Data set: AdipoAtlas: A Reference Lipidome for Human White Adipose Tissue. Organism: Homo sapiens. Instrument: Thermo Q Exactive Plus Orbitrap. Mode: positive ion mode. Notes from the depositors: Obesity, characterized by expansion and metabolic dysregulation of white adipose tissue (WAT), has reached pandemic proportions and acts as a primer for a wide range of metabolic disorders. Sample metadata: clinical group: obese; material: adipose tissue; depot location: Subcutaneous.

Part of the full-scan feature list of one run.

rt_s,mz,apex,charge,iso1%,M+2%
326,697.453,8.0e5,2,65,-
326,430.265,7.8e5,2,47,-
326,222.055,7.7e5,-,-,-
326,161.968,6.6e5,-,-,-
326,297.991,6.5e5,-,-,-
326,235.012,6.0e5,-,-,-
326,421.259,5.8e5,2,46,-
326,170.129,5.5e5,-,-,-
326,167.048,5.3e5,-,-,-
326,203.995,5.3e5,-,-,-
326,184.144,5.2e5,-,-,-
326,158.978,5.1e5,-,-,-
326,777.507,5.0e5,2,114,-
326,320.958,4.9e5,-,-,-
330,178.134,2.2e6,1,11,-
330,186.995,1.7e6,-,-,-
330,222.005,1.0e6,-,-,-
330,464.313,5.2e5,-,-,-
331,212.074,2.1e6,-,-,-
332,158.027,3.7e6,-,-,-
332,175.098,1.1e6,-,-,-
332,202.109,8.9e5,-,-,-
333,175.985,2.6e6,-,-,-
333,399.358,6.3e5,-,-,-
333,211.012,3.3e6,1,4,-
333,165.051,3.0e6,1,9,15
333,199.999,2.5e6,-,-,-
333,183.061,2.0e6,1,12,14
333,158.973,1.7e6,-,-,-
333,202.994,1.3e6,1,5,25
333,193.986,9.4e5,-,-,-
333,222.055,7.1e5,-,-,-
333,203.995,6.2e5,-,-,-
333,297.991,6.0e5,-,-,-
334,151.098,3.4e6,-,-,-
334,741.479,2.3e6,2,74,-
334,186.995,1.6e6,-,-,-
334,763.492,1.3e6,2,84,-
334,438.298,1.3e6,1,28,-
334,452.278,1.2e6,2,46,-
334,303.105,9.5e5,1,13,-
334,487.299,8.8e5,2,49,-
334,222.005,8.5e5,-,-,-
334,719.466,8.4e5,2,85,-
334,268.998,7.8e5,-,-,-
334,697.453,7.8e5,2,76,-
334,164.921,7.7e5,-,-,-
334,474.291,7.3e5,-,-,-
334,777.507,7.2e5,2,73,-
334,755.494,7.2e5,2,81,-
334,202.975,5.7e5,-,-,-
334,184.144,5.1e5,-,-,-
334,502.293,5.0e5,-,-,-
334,298.150,1.2e6,1,13,-
334,217.050,8.5e5,-,-,-
334,155.129,5.3e5,-,-,-
335,231.116,1.4e6,-,-,-
335,177.981,9.6e5,-,-,-
335,161.968,5.8e5,-,-,-
335,158.154,1.5e6,-,-,-
335,176.023,1.4e6,-,-,-
335,201.072,1.0e6,-,-,-
337,161.082,1.7e6,-,-,-
339,161.082,1.4e6,-,-,-
339,445.288,2.1e6,2,38,-
339,192.124,1.7e6,-,-,-
339,167.129,1.4e6,1,11,-
339,194.140,8.4e5,1,13,-
339,179.129,8.1e5,-,-,-
339,155.129,7.2e5,-,-,-
339,697.453,7.2e5,-,-,-
339,421.259,6.9e5,2,33,-
339,152.118,6.6e5,-,-,-
339,217.120,6.2e5,-,-,-
339,208.119,5.1e5,-,-,-
340,153.113,3.9e6,1,7,-
340,371.327,1.7e6,1,21,-
340,217.049,8.9e5,-,-,-
340,193.986,8.0e5,-,-,-
340,161.968,6.0e5,-,-,-
340,206.104,5.2e5,-,-,-
341,211.012,2.9e6,1,5,-
341,175.985,2.4e6,-,-,-
341,183.061,1.9e6,1,8,14
341,158.972,1.5e6,-,-,-
341,200.004,1.5e6,-,-,-
341,180.978,1.2e6,-,-,-
341,194.054,1.2e6,-,-,-
341,196.052,1.2e6,-,-,-
341,201.072,8.8e5,-,-,-
341,162.969,5.7e5,-,-,-
341,203.995,4.8e5,-,-,-
343,202.180,5.3e5,-,-,-
343,741.980,1.9e6,-,-,-
343,742.482,8.0e5,-,-,-
343,778.009,7.0e5,2,53,-
343,743.957,5.6e5,2,46,-
344,165.113,2.6e6,-,-,-
344,161.082,2.0e6,1,8,-
344,178.109,1.7e6,-,-,-
344,190.109,1.4e6,1,13,-
344,167.093,1.3e6,-,-,-
344,204.124,9.4e5,1,13,-
344,181.108,7.6e5,-,-,-
344,188.093,6.8e5,-,-,-
344,191.129,5.4e5,-,-,-
344,150.103,5.3e5,-,-,-
344,216.124,5.1e5,-,-,-
344,233.151,4.9e5,-,-,-
345,268.998,2.5e6,-,-,-
345,487.800,1.0e6,-,-,-
346,161.082,2.0e6,-,-,-
346,165.077,1.7e6,-,-,-
346,152.082,1.2e6,-,-,-
346,151.098,3.4e6,-,-,-
346,186.995,3.3e6,-,-,-
346,164.921,1.7e6,-,-,-
346,202.975,1.6e6,-,-,-
346,222.005,1.3e6,-,-,-
346,176.093,1.1e6,-,-,-
346,222.055,1.1e6,-,-,-
346,502.293,1.0e6,1,26,-
346,284.972,9.7e5,-,-,-
346,218.949,8.5e5,-,-,-
346,672.452,8.1e5,1,36,-
346,180.124,7.4e5,-,-,-
346,202.969,7.4e5,-,-,-
346,246.923,5.2e5,-,-,-
346,155.093,4.9e5,-,-,-
346,786.006,4.8e5,-,-,-
347,529.400,3.9e6,1,29,-
347,159.970,3.1e6,1,5,16
347,165.051,2.9e6,1,11,-
347,211.012,2.6e6,-,-,-
347,199.999,2.3e6,-,-,-
347,741.479,2.0e6,-,-,-
347,763.492,2.0e6,2,74,-
347,487.298,1.8e6,1,14,-
347,445.288,1.8e6,2,42,-
347,224.128,1.4e6,-,-,-
347,487.352,1.4e6,1,23,-
347,474.291,1.1e6,2,50,-
347,452.277,1.1e6,2,48,-
347,158.092,9.8e5,-,-,-
347,217.049,7.7e5,-,-,-
347,719.466,7.5e5,-,-,-
347,206.140,6.5e5,-,-,-
347,777.507,6.1e5,-,-,-
347,235.012,6.0e5,-,-,-
347,170.129,5.5e5,-,-,-
347,203.995,5.3e5,-,-,-
347,184.144,5.0e5,-,-,-
347,482.324,4.9e5,-,-,-
348,216.085,2.6e6,-,-,-
348,179.093,1.5e6,-,-,-
348,175.098,1.3e6,-,-,-
348,177.077,6.0e5,-,-,-
349,212.074,2.7e6,-,-,-
349,165.077,1.7e6,-,-,-
349,223.064,5.6e5,-,-,-
349,200.093,5.5e5,-,-,-
350,152.082,1.1e6,-,-,-
350,529.400,2.6e6,1,36,-
350,800.022,6.3e5,-,-,-
350,768.447,4.9e5,2,86,-
351,343.295,3.1e6,1,21,-
351,263.044,3.0e6,1,9,-
351,165.051,2.6e6,1,11,19
351,763.492,2.6e6,2,69,-
351,199.999,2.2e6,-,-,-
351,183.061,1.6e6,-,-,-
351,186.995,1.6e6,-,-,-
351,487.352,1.5e6,1,26,-
351,741.479,1.4e6,2,84,-
351,268.998,1.2e6,-,-,-
351,452.278,1.1e6,2,35,-
351,777.508,1.0e6,2,73,-
351,202.994,8.7e5,-,-,-
351,222.005,8.2e5,-,-,-
351,202.975,7.8e5,-,-,-
351,164.921,7.6e5,-,-,-
351,365.277,6.5e5,-,-,-
351,474.793,6.4e5,-,-,-
351,209.040,5.5e5,-,-,-
351,235.012,5.4e5,-,-,-
351,284.972,5.3e5,-,-,-
351,201.017,5.1e5,-,-,-
351,445.790,5.0e5,-,-,-
351,165.076,3.2e6,1,8,-
351,182.102,2.1e6,-,-,-
351,231.135,5.8e5,-,-,-
353,151.098,3.4e6,-,-,-
353,244.198,3.3e6,2,31,-
353,211.012,2.3e6,-,-,-
353,175.985,1.8e6,-,-,-
353,474.291,1.5e6,1,13,-
353,158.973,1.4e6,-,-,-
353,176.023,9.4e5,-,-,-
353,180.978,9.0e5,-,-,-
353,201.072,6.5e5,-,-,-
